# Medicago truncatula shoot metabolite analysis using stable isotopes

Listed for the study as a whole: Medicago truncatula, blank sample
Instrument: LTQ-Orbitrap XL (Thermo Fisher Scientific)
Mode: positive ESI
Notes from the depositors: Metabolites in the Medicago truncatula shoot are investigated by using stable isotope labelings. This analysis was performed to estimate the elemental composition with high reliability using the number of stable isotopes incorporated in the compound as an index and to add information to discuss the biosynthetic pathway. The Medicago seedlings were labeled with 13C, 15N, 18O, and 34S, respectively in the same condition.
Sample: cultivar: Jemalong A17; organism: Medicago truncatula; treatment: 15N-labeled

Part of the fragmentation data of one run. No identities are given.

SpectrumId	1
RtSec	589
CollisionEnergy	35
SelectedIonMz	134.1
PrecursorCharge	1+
87.0; 34
88.0; 1000
106.1; 24
116.0; 98
117.1; 32

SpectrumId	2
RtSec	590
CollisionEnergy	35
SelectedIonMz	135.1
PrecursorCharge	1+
88.9; 1000
107.0; 93
117.0; 115

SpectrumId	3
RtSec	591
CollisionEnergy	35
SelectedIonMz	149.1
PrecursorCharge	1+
63.0; 87
87.0; 740
103.0; 28
105.0; 382
113.1; 24
121.2; 44
131.1; 1000

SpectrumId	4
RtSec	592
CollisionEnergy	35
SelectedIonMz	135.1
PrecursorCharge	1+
89.0; 1000
106.9; 102
116.9; 126

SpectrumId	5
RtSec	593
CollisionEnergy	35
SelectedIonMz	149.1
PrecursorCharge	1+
63.0; 94
87.0; 759
89.0; 21
103.0; 58
105.0; 447
113.1; 30
121.0; 45
131.0; 1000

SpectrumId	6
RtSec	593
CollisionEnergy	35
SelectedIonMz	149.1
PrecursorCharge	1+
105.0; 387
133.0; 1000

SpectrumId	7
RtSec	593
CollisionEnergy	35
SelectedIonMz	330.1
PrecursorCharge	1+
133.1; 46
151.0; 373
168.2; 24
258.5; 23
284.0; 57
294.9; 959
300.1; 21
311.6; 41
312.8; 1000
321.0; 27

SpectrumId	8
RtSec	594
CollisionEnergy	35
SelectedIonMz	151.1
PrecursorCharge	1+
104.0; 63
105.0; 294
133.0; 1000
134.1; 58

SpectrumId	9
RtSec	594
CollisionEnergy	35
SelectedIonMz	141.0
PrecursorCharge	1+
71.1; 39
85.0; 121
95.0; 333
97.0; 305
98.2; 59
99.1; 63
109.0; 58
113.2; 147
123.1; 1000
126.5; 56

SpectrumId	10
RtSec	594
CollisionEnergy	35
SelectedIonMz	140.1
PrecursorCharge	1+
72.0; 330
96.0; 93
97.1; 143
99.1; 112
110.1; 131
112.0; 273
115.9; 86
117.1; 74
122.0; 1000
140.1; 569

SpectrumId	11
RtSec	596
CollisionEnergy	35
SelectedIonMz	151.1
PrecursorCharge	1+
104.1; 74
105.0; 288
133.0; 1000
134.1; 52

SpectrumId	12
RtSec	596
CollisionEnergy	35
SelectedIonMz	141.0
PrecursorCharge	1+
57.0; 57
81.0; 47
83.0; 39
85.0; 141
95.0; 193
96.9; 294
98.3; 62
109.1; 77
113.1; 245
123.1; 1000
